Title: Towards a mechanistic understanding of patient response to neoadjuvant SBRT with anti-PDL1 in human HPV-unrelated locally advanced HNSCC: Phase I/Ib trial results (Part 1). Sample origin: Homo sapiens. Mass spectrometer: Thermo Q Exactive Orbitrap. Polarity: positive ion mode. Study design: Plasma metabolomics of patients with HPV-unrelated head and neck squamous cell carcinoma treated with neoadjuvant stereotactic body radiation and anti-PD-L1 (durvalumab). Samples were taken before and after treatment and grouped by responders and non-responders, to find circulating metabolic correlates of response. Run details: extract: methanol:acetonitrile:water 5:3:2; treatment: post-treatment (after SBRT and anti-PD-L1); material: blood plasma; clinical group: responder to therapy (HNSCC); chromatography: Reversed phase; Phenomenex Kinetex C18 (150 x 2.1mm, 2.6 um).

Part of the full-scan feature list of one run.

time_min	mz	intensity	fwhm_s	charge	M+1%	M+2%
0.23	120.066	2.6e4	4	-	-	-
0.24	129.074	4.1e4	24	-	-	-
0.24	106.050	3.3e4	6	-	-	-
0.24	190.107	3.3e4	23	-	-	-
0.24	436.166	3.0e4	4	-	-	-
0.24	150.077	3.0e4	6	-	-	-
0.24	94.066	2.9e4	22	-	-	-
0.24	204.967	2.7e4	4	-	-	-
0.24	156.966	2.7e4	4	-	-	-
0.24	143.082	2.7e4	2	-	-	-
0.24	186.112	2.7e4	4	-	-	-
0.24	116.002	2.6e4	3	-	-	-
0.24	613.162	2.6e4	4	-	-	-
0.24	121.040	2.5e4	2	-	-	-
0.24	151.087	2.5e4	6	-	-	-
0.24	129.055	2.1e5	5	-	-	-
0.24	221.117	3.0e4	30	-	-	-
0.26	301.141	2.8e4	21	-	-	-
0.26	169.046	2.7e4	3	-	-	-
0.26	179.092	2.7e4	7	-	-	-
0.26	171.076	2.6e4	16	-	-	-
0.26	165.983	2.6e4	6	-	-	-
0.27	141.051	3.1e4	9	-	-	-
0.27	357.066	3.0e4	16	-	-	-
0.27	190.979	2.6e4	3	-	-	-
0.28	130.159	2.6e4	12	-	-	-
0.28	116.972	2.3e4	3	-	-	-
0.28	211.133	2.8e4	7	-	-	-
0.28	193.122	2.6e4	18	-	-	-
0.28	174.128	2.5e4	3	-	-	-
0.29	120.081	2.6e4	6	-	-	-
0.29	210.112	2.3e4	10	-	-	-
0.29	200.201	2.2e4	7	-	-	-
0.29	165.066	2.0e4	3	-	-	-
0.30	129.055	1.9e5	2	-	-	-
0.30	143.082	2.8e4	15	-	-	-
0.30	118.032	2.5e4	5	-	-	-
0.30	83.038	2.2e4	3	-	-	-
0.31	146.060	2.2e4	4	-	-	-
0.32	210.061	3.3e4	6	-	-	-
0.32	181.988	3.1e4	14	-	-	-
0.32	100.048	2.8e4	14	-	-	-
0.32	103.087	2.8e4	2	-	-	-
0.32	186.112	2.6e4	14	-	-	-
0.32	141.102	2.5e4	6	-	-	-
0.34	179.092	2.8e4	11	-	-	-
0.34	305.179	2.8e4	4	-	-	-
0.34	160.060	2.6e4	4	-	-	-
0.34	90.977	2.4e4	6	-	-	-
0.34	192.050	2.3e4	3	-	-	-
0.35	129.055	2.1e5	6	-	-	-
0.35	100.510	3.8e4	11	-	-	-
0.35	109.076	3.3e4	22	-	-	-
0.35	112.062	3.0e4	15	-	-	-
0.35	116.972	2.8e4	10	-	-	-
0.35	97.515	2.7e4	4	-	-	-
0.35	109.065	2.7e4	14	-	-	-
0.35	113.108	2.7e4	18	-	-	-
0.35	140.996	2.5e4	8	-	-	-
0.35	133.101	2.5e4	4	-	-	-
0.35	134.045	2.2e4	3	-	-	-
0.36	105.111	9.8e4	19	-	-	-
0.36	214.107	3.2e4	5	-	-	-
0.36	121.040	3.1e4	7	-	-	-
0.36	174.957	3.1e4	6	-	-	-
0.36	204.123	2.8e4	14	-	-	-
0.36	208.097	2.8e4	4	-	-	-
0.36	120.066	2.7e4	8	-	-	-
0.36	156.966	2.6e4	4	-	-	-
0.36	174.128	2.3e4	4	-	-	-
0.36	99.014	2.9e4	16	-	-	-
0.36	169.046	2.6e4	2	-	-	-
0.38	331.284	3.7e4	7	-	-	-
0.38	100.012	3.0e4	10	-	-	-
0.39	83.537	2.8e4	4	-	-	-
0.40	204.967	2.5e4	6	-	-	-
0.41	213.983	3.7e4	20	-	-	-
0.41	103.087	3.0e4	9	-	-	-
0.41	113.096	2.9e4	20	-	-	-
0.41	156.966	2.8e4	7	-	-	-
0.42	658.224	2.6e4	2	-	-	-
0.42	130.159	2.4e4	10	-	-	-
0.42	120.081	2.8e4	11	-	-	-
0.42	167.977	2.4e4	4	-	-	-
0.43	357.066	3.4e4	9	-	-	-
0.43	210.061	3.1e4	5	-	-	-
0.43	436.166	3.0e4	4	-	-	-
0.43	150.077	2.7e4	10	-	-	-
0.43	613.162	2.5e4	2	-	-	-
0.43	266.138	2.3e4	4	-	-	-
0.43	129.979	2.2e4	3	-	-	-
0.44	129.055	2.2e5	6	-	-	-
0.44	156.077	3.0e4	8	-	-	-
0.44	224.128	2.8e4	7	-	-	-
0.44	227.022	2.1e4	7	-	-	-
0.46	211.133	2.3e4	3	-	-	-
0.46	152.107	2.2e4	6	-	-	-
0.47	159.065	3.3e4	23	-	-	-
0.47	88.113	2.9e4	4	-	-	-
0.47	126.046	2.7e4	7	-	-	-
